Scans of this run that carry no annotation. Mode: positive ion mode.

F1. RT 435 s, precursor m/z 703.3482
mz	rel_int
278.1386	100
164.0717	22
307.1432	18
701.3280	16
310.1654	13
292.1579	13
144.0809	11
178.0847	10
293.1619	10
281.1273	9

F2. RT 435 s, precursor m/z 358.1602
mz	rel_int
144.0807	100
217.1044	48
294.1342	25
263.1195	23
169.0779	23
145.0886	17
171.0936	17
208.1032	16
170.0839	13
318.1347	13

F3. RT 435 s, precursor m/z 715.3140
mz	rel_int
349.1541	100
587.2641	34
350.1563	25
588.2628	21
417.1882	13
317.1310	13
289.1331	13
209.1066	10
144.0802	9
185.1088	9

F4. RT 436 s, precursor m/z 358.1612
mz	rel_int
144.0822	100
294.1371	45
217.1034	37
263.1168	32
195.0922	27
221.1098	21
169.0783	20
170.0836	18
120.1057	15
235.1173	15

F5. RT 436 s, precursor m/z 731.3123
mz	rel_int
144.0810	100
451.1841	98
281.1250	37
452.1849	29
307.1397	27
349.1462	16
332.1477	15
249.0998	13
297.1199	12
453.1871	12

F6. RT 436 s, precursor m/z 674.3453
mz	rel_int
278.1382	100
164.0709	26
292.1541	26
280.1511	20
279.1408	14
630.3685	14
334.1420	13
166.0898	12
291.2124	10
336.2011	10

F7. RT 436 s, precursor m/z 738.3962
mz	rel_int
310.1622	100
144.0799	40
311.1677	26
308.1520	18
307.1444	15
145.0881	14
326.1480	13
280.1499	9
411.2091	8
196.0986	8

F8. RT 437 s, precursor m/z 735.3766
mz	rel_int
144.0798	100
310.1653	64
307.1426	52
452.1873	24
164.0728	16
377.1930	14
451.1920	13
309.1494	12
145.0841	12
280.1557	9

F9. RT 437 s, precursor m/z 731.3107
mz	rel_int
144.0812	100
451.1867	48
307.1431	27
309.1553	18
335.1540	15
365.2066	14
221.1400	13
148.8643	13
127.0589	12
285.0831	12

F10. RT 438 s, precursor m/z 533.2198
mz	rel_int
144.0817	100
145.0841	22
164.0737	12
307.1408	12
314.1156	8
358.2912	7
170.1012	7
309.1607	7
141.8535	6
358.1179	6

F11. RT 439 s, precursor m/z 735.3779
mz	rel_int
144.0806	100
307.1444	43
310.1655	29
308.1461	22
145.0861	20
312.1216	16
349.1414	13
120.0971	9
281.1195	9
335.1976	8

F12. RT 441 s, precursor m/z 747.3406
mz	rel_int
421.2105	100
188.0713	77
745.3211	67
146.0604	55
144.0820	49
307.1456	46
422.2143	44
704.3658	32
221.1287	30
308.1470	28

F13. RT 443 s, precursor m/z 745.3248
mz	rel_int
421.2128	100
745.3284	53
422.2147	52
188.0708	33
144.0813	21
146.0588	20
307.1426	14
351.1356	13
319.1777	12
265.0970	12

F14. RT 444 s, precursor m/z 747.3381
mz	rel_int
188.0712	100
745.3196	41
221.1289	38
421.2124	32
408.1813	30
178.0875	29
146.0631	25
118.0663	23
422.2080	20
353.1497	19

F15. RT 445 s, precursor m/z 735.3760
mz	rel_int
144.0812	100
307.1435	38
308.1489	10
145.0880	9
164.0715	7
310.1647	7
103.0556	7
221.1310	6
715.3391	5
222.1234	5

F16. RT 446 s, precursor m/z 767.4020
mz	rel_int
144.0813	100
339.1702	68
340.1728	38
145.0849	19
196.0973	18
309.1572	16
339.2439	10
539.8192	9
166.1067	8
144.0546	8

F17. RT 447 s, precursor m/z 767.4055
mz	rel_int
144.0810	100
339.1705	21
340.1779	13
145.0832	12
196.0997	9
143.0740	5
139.0444	4
120.8749	4
724.7766	4
125.8506	3

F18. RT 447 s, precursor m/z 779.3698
mz	rel_int
221.1289	100
188.0698	83
408.1924	78
178.0880	68
409.1987	37
146.0618	36
222.1360	33
365.1463	30
367.1708	25
118.0637	25

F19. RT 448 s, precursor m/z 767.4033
mz	rel_int
144.0816	100
339.1703	61
145.0832	18
340.1733	17
196.0979	8
143.0752	5
117.0686	5
341.1615	5
309.1572	4
178.0909	4

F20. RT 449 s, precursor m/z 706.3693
mz	rel_int
335.1980	100
292.1541	71
144.0841	31
326.1323	28
291.2072	27
307.1465	25
309.1660	25
220.1299	22
411.2083	18
145.0834	16

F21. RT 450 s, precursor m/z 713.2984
mz	rel_int
433.1733	100
713.2999	19
434.1772	17
435.1877	14
281.1332	13
349.1537	10
232.8564	10
289.1291	10
110.0416	9
505.7038	9

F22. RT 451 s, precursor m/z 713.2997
mz	rel_int
435.1915	100
436.1937	44
281.1283	39
349.1528	21
433.1742	15
263.1174	13
434.1769	10
289.1292	7
282.1275	6
279.1108	6

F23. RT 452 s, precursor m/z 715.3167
mz	rel_int
435.1906	100
281.1283	29
436.1938	21
715.3095	11
349.1536	9
263.1183	9
282.1282	5
437.1940	5
279.1126	2
264.1205	2

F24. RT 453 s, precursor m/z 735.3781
mz	rel_int
144.0808	100
307.1442	43
145.0833	19
308.1501	15
281.1308	14
364.1958	12
143.0725	8
735.3770	8
339.1705	7
178.0826	7

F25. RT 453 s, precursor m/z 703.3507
mz	rel_int
144.0809	100
307.1434	31
701.3285	24
335.1954	16
308.1459	11
292.1484	10
145.0865	9
164.0697	8
252.1571	7
277.1702	7

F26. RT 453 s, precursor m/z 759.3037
mz	rel_int
479.1819	100
480.1806	42
281.1287	38
759.3055	14
261.0851	14
393.1324	13
293.1326	12
282.1338	12
287.1187	12
307.1304	11

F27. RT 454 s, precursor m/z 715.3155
mz	rel_int
435.1906	100
281.1288	27
436.1940	23
715.3137	11
263.1173	10
282.1330	8
349.1552	8
279.1133	5
437.2011	4
144.0799	3

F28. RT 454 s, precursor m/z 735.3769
mz	rel_int
144.0807	100
307.1460	66
308.1452	11
364.1995	10
145.0843	10
339.1716	9
309.1581	9
381.1750	8
117.0650	5
112.0994	5

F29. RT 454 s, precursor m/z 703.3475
mz	rel_int
144.0796	100
701.3350	50
307.1413	30
292.1515	19
145.0831	18
263.1521	16
154.0594	15
250.1476	15
309.1684	14
264.1584	13

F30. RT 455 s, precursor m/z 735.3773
mz	rel_int
144.0816	100
307.1450	28
364.2004	13
145.0853	11
308.1483	10
308.1546	9
221.1285	8
339.1637	7
115.0534	6
418.2082	5

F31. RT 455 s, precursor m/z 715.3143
mz	rel_int
435.1932	100
433.1775	41
436.1938	33
281.1290	31
434.1816	23
349.1610	21
282.1391	17
713.2924	17
350.1714	12
279.1179	12

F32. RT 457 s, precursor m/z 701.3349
mz	rel_int
144.0814	100
701.3280	81
247.1192	33
381.1840	29
263.1524	25
171.0919	25
251.1537	23
252.1688	21
307.1459	20
309.1602	19

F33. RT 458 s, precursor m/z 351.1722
mz	rel_int
170.0975	100
144.0802	66
143.0850	29
235.1246	28
168.0833	26
221.1077	25
155.0729	24
171.0959	23
251.1543	23
154.0657	22

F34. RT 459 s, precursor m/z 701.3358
mz	rel_int
144.0818	100
701.3319	77
251.1532	37
263.1546	37
349.1550	33
351.1723	21
249.1350	17
307.1496	14
571.2733	12
171.0907	11

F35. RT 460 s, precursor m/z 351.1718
mz	rel_int
144.0803	100
170.0954	67
168.0826	34
155.0743	33
154.0670	30
251.1520	25
263.1514	22
128.0644	21
250.1389	18
209.1111	15

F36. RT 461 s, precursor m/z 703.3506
mz	rel_int
144.0806	100
701.3334	50
307.1431	28
145.0852	16
221.1265	16
309.1648	16
321.1602	13
364.2037	13
263.1536	13
352.1484	11

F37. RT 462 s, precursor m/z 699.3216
mz	rel_int
144.0806	100
349.1538	26
364.2030	22
307.1448	22
309.1592	22
281.1286	18
247.1218	16
251.1542	15
305.1286	13
571.2487	12

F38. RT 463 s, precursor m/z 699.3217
mz	rel_int
144.0809	100
307.1460	21
251.1513	13
277.1712	12
351.1727	11
281.1295	10
305.1287	9
249.1361	8
263.1527	8
333.1580	8

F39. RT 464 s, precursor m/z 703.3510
mz	rel_int
144.0815	100
307.1436	25
701.3307	18
145.0843	14
221.1308	5
305.1332	5
309.1582	5
277.1673	5
351.1736	4
364.2013	4

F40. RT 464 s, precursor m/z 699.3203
mz	rel_int
144.0826	100
307.1449	28
281.1252	20
277.1659	18
250.1449	17
249.1398	16
171.0918	15
263.1531	15
251.1541	15
635.2748	13

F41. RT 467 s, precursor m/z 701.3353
mz	rel_int
701.3323	100
281.1290	66
419.1969	37
144.0807	30
251.1537	23
420.1986	17
263.1540	15
171.0922	15
250.1449	15
421.2059	14

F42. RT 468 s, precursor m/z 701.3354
mz	rel_int
281.1293	100
701.3309	49
144.0814	32
419.1949	22
250.1463	17
282.1331	17
279.1128	16
251.1523	15
421.2113	13
221.1089	12

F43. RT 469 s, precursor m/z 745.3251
mz	rel_int
465.2000	100
281.1271	60
466.2077	53
745.3226	40
421.2140	37
669.3025	25
641.3110	23
395.1617	22
419.1887	21
670.3201	21

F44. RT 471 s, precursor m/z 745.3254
mz	rel_int
465.2025	100
281.1298	48
745.3190	36
466.2044	36
419.1929	31
669.3102	26
421.2137	26
641.3134	18
282.1350	14
467.2097	13

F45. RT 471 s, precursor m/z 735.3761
mz	rel_int
144.0813	100
221.1317	33
365.2097	32
364.2042	31
281.1284	29
421.2143	27
702.3372	26
382.1842	24
353.1793	22
307.1397	22

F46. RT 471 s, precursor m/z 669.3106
mz	rel_int
345.1583	100
389.1875	41
279.1128	26
346.1654	23
315.1509	17
347.1682	8
359.1747	8
390.1876	7
280.1174	7
347.4129	6

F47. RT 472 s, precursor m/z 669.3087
mz	rel_int
345.1588	100
389.1869	47
281.1298	26
279.1138	24
346.1664	21
315.1473	13
390.1892	10
262.1516	7
320.1516	7
316.1490	7

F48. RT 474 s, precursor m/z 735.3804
mz	rel_int
144.0804	100
307.1450	34
145.0847	27
364.2001	26
221.1259	24
309.1588	13
353.1935	13
321.1581	12
382.1957	12
279.1489	11

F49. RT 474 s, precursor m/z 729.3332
mz	rel_int
729.3298	100
221.1072	94
281.1295	80
449.2077	31
282.1322	19
450.2016	19
222.1118	15
349.1579	14
165.0567	13
348.1494	13

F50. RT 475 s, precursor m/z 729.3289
mz	rel_int
221.1079	100
729.3323	68
281.1286	63
449.2036	26
222.1102	20
349.1498	14
282.1319	14
249.1045	13
223.1183	12
450.2146	11

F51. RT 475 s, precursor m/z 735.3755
mz	rel_int
144.0811	100
364.2015	57
221.1284	40
365.2052	25
321.1554	20
145.0833	17
185.1025	17
178.0878	14
196.0893	12
309.1492	12

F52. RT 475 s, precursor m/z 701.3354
mz	rel_int
421.2097	100
144.0824	70
701.3345	56
281.1298	41
377.1853	30
351.1718	29
265.0902	21
332.1693	20
422.2200	19
423.2096	18

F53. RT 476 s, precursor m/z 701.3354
mz	rel_int
421.2133	100
422.2147	57
281.1283	53
701.3358	49
144.0804	16
351.1654	15
419.1935	15
265.0984	11
377.1862	10
423.2113	9

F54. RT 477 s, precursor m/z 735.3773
mz	rel_int
144.0817	100
364.2011	82
365.1925	34
352.1480	27
321.1582	25
196.1117	24
381.1747	21
309.1557	20
332.1682	20
281.1256	19

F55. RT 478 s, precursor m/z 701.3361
mz	rel_int
421.2117	100
281.1295	40
701.3327	32
422.2149	28
377.1813	12
144.0809	11
351.1705	10
282.1285	9
419.1992	8
279.1059	8

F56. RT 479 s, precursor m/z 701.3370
mz	rel_int
421.2114	100
422.2138	34
701.3312	32
281.1288	24
265.0974	8
144.0812	8
419.1945	7
267.1478	5
282.1292	5
319.1830	4

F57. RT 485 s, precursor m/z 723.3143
mz	rel_int
373.1529	100
279.1155	23
301.0905	23
374.1539	19
341.6786	10
516.5522	10
391.1606	9
377.1547	9
170.0960	9
281.1375	9

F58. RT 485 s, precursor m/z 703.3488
mz	rel_int
144.0808	100
352.1633	30
364.1914	17
322.1727	13
421.2090	13
310.1632	12
143.0712	11
221.1271	11
211.1268	11
249.1417	10

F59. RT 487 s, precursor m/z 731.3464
mz	rel_int
731.3447	100
221.1082	91
144.0820	49
279.1125	39
223.1214	37
283.1447	32
222.1132	30
700.3088	27
449.2239	20
281.1281	18

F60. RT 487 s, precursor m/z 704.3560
mz	rel_int
144.0814	100
364.2025	41
350.1591	32
381.1711	29
178.0849	28
250.1413	24
221.1265	23
363.1623	23
145.0836	20
468.8802	16

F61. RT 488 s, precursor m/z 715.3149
mz	rel_int
435.1925	100
436.1941	26
263.1205	23
281.1289	20
349.1393	9
713.4399	8
131.0814	7
132.0585	7
132.1274	7
158.9719	7

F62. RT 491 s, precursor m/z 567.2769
mz	rel_int
567.2715	100
221.1073	32
347.1765	14
348.1887	11
329.1369	10
383.1718	9
158.9645	8
101.9474	8
535.2683	8
345.1583	8

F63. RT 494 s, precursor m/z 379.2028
mz	rel_int
170.0966	100
155.0725	58
154.0690	36
168.0832	34
171.0972	33
154.0897	26
178.0896	19
172.1176	15
279.1455	15
169.0903	11

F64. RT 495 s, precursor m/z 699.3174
mz	rel_int
419.1972	100
281.1320	57
420.1985	33
282.1402	24
699.3167	24
265.1360	21
221.1076	20
349.1517	11
271.2877	9
248.1202	9

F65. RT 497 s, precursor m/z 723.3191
mz	rel_int
373.1512	100
281.1291	56
303.1124	27
374.1505	18
282.1335	13
304.1140	10
222.1170	9
321.1222	7
215.7972	7
113.9510	6

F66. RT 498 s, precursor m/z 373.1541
mz	rel_int
281.1294	100
221.1078	63
282.1329	18
144.0812	12
249.1046	8
279.1153	7
222.1068	7
180.0795	6
283.1368	6
303.1110	6

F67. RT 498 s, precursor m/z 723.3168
mz	rel_int
281.1284	100
373.1526	82
303.1107	51
374.1562	31
282.1288	19
304.1119	16
305.1177	7
321.1205	7
341.1244	6
277.0969	5

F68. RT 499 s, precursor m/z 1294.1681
mz	rel_int
373.1512	100
281.1300	29
303.1100	27
374.1563	24
304.1172	18
282.1425	9
556.8019	9
219.9479	9
884.6861	8
301.0921	8

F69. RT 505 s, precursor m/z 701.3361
mz	rel_int
351.1707	100
352.1746	33
319.1436	15
197.1077	14
421.2048	14
170.0953	12
171.0977	12
279.1152	10
281.1269	9
353.1820	9

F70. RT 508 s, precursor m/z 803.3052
mz	rel_int
144.0827	100
249.1396	27
145.0847	20
349.1536	17
216.1099	13
263.1511	13
117.0725	12
322.1625	12
120.8749	12
143.0757	11

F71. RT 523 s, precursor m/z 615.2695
mz	rel_int
615.2714	100
417.1785	61
401.1809	38
513.2014	30
154.0861	27
244.0923	26
418.1754	21
222.1129	18
403.1683	17
585.2648	14

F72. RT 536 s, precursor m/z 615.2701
mz	rel_int
417.1794	100
222.1130	86
615.2631	63
244.0951	37
154.0857	32
418.1832	26
513.2020	17
481.1638	17
584.2414	16
583.2416	16

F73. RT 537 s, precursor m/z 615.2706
mz	rel_int
417.1766	100
222.1108	75
615.2657	58
418.1813	27
244.0926	22
513.2021	21
154.0876	21
481.1725	16
230.0818	14
403.1618	14

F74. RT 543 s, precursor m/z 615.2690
mz	rel_int
615.2662	100
481.1703	29
513.1930	27
401.1811	15
515.2128	13
417.1881	12
404.1660	10
514.2103	10
583.2470	9
545.2305	9

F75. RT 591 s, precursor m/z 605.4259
mz	rel_int
605.4239	100
474.0619	12
413.2491	9
280.8807	8
602.6913	8
292.1150	8
509.7311	8
561.7811	7
597.8493	7
119.9553	7

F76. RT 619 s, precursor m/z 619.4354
mz	rel_int
619.4395	100
382.9903	19
439.4441	14
499.3550	13
294.8801	13
317.9143	12
472.8448	12
284.0818	11
409.3096	11
156.9308	10

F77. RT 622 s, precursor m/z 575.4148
mz	rel_int
575.4077	100
371.7932	11
228.1545	11
120.0838	9
371.1717	8
292.8907	8
304.8949	8
354.7994	7
201.1122	7
432.7853	7

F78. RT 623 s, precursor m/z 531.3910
mz	rel_int
531.3860	100
403.9350	10
381.7325	10
423.7607	10
287.1353	8
529.4135	7
362.8405	7
467.2086	7
175.9967	6
184.8988	6

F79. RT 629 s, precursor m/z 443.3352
mz	rel_int
443.3323	100
325.2698	14
263.1472	14
318.8728	14
241.9233	13
171.8445	12
313.8214	11
360.2296	11
317.3116	5

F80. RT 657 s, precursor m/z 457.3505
mz	rel_int
457.3480	100
308.6779	9
184.8857	9
186.9944	8
440.4544	6
387.1888	6
398.8280	6
412.3958	6
416.2200	5
228.0104	5

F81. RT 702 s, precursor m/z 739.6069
mz	rel_int
381.2942	100
382.3005	18
258.0516	15
226.9535	14
184.8962	12
252.8697	12
158.9646	12
304.3289	11
314.8411	11
265.9505	11

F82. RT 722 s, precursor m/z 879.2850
mz	rel_int
471.0998	100
172.1149	89
473.1025	74
472.1059	46
226.9498	22
288.0321	21
474.1032	16
475.1005	12
129.9955	11
404.9326	11

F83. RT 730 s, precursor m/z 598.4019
mz	rel_int
598.3967	100
533.3507	27
346.7964	25
144.0736	20
568.6749	19
158.9632	19
268.8408	19
133.0943	18
532.6569	18
140.9540	18

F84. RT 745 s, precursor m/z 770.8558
mz	rel_int
226.9510	100
158.9643	22
362.9240	14
430.9182	12
465.2333	12
498.9021	11
197.9695	10
272.9852	10
566.8884	10
227.9626	10

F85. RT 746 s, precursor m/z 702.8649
mz	rel_int
226.9513	100
158.9649	39
362.9275	12
228.9654	10
242.9277	10
129.9912	9
312.2830	9
502.7811	9
227.9428	8
430.8992	8

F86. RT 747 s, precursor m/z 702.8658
mz	rel_int
226.9519	100
158.9646	45
185.1725	12
666.9264	12
371.1679	12
137.9059	10
364.9861	10
227.9531	10
700.4429	10
211.1063	9

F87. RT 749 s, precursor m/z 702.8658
mz	rel_int
226.9529	100
158.9654	42
294.9588	10
227.9594	10
362.9309	9
434.0869	9
95.9533	9
226.2198	9
471.3487	9
329.2380	9

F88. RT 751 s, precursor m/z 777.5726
mz	rel_int
777.5637	100
233.0022	13
158.9568	11
513.6793	11
393.2709	10
226.9491	10
251.9878	9
694.0686	9
362.9235	8
741.1181	8

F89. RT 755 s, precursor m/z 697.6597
mz	rel_int
360.3236	100
361.3225	21
311.2953	20
158.9657	16
226.9526	14
312.2869	9
554.3718	9
362.3642	8
365.1313	8
129.9901	8

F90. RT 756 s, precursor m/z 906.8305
mz	rel_int
226.9527	100
362.9224	28
158.9663	20
430.9101	19
566.9044	19
498.9078	15
294.9901	13
159.0300	13
531.4875	13
203.0224	11

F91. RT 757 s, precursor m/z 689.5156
mz	rel_int
689.5132	100
226.9551	13
129.9925	12
503.4829	11
670.9641	10
191.1077	10
282.9798	9
200.9527	9
339.9707	8
158.9672	8

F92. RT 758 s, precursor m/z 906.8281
mz	rel_int
226.9519	100
158.9623	52
362.9246	45
430.9096	20
773.6136	14
228.9613	12
774.8430	11
894.1292	11
207.0250	11
294.9270	11

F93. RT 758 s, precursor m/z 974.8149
mz	rel_int
226.9521	100
430.9178	22
362.9215	20
158.9638	16
498.8924	14
216.9416	10
895.5700	10
387.9102	9
773.5859	9
294.9354	9

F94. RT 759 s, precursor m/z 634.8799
mz	rel_int
226.9524	100
158.9634	51
227.9538	26
598.3843	15
156.9935	13
189.9072	13
207.0750	13
388.8636	13
142.0054	11
236.9688	11

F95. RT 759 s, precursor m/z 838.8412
mz	rel_int
226.9521	100
362.9260	37
430.9165	31
158.9654	29
294.9445	22
162.9923	12
174.9435	12
364.9366	12
130.9518	11
201.1494	11

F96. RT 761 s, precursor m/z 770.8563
mz	rel_int
226.9519	100
158.9675	34
362.9263	15
301.2065	10
475.2164	10
99.9400	10
129.9926	10
610.8644	9
196.8624	9
229.9506	9

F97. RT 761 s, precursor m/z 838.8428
mz	rel_int
226.9525	100
362.9286	55
158.9641	37
430.9214	16
227.9487	14
431.9202	11
363.9182	11
637.5212	10
281.1649	10
493.2509	9

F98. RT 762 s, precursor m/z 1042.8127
mz	rel_int
226.9517	100
362.9326	45
430.9121	40
158.9638	37
498.9034	22
294.9353	17
227.9524	16
566.8863	16
317.3437	13
427.9637	12

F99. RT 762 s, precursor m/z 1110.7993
mz	rel_int
226.9533	100
430.9081	35
158.9667	21
362.9264	19
566.8980	16
702.8663	15
498.8980	15
432.9168	13
566.8357	13
217.9630	11

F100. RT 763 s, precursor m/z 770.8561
mz	rel_int
226.9502	100
158.9620	57
362.9223	24
227.9517	23
430.9194	19
145.0547	12
150.8329	11
344.2142	10
735.5205	10
159.9619	9

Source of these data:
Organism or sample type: Psychotria acuminata
Acquired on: impact
Preparation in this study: Plant extracts analysed at 10x, 20x or 100x dilution by LC-MS/MS on a Bruker impact QTOF.
Sample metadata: dose: 100x dilution; material: plant extract
Dataset: Psychotria Plant Extracts
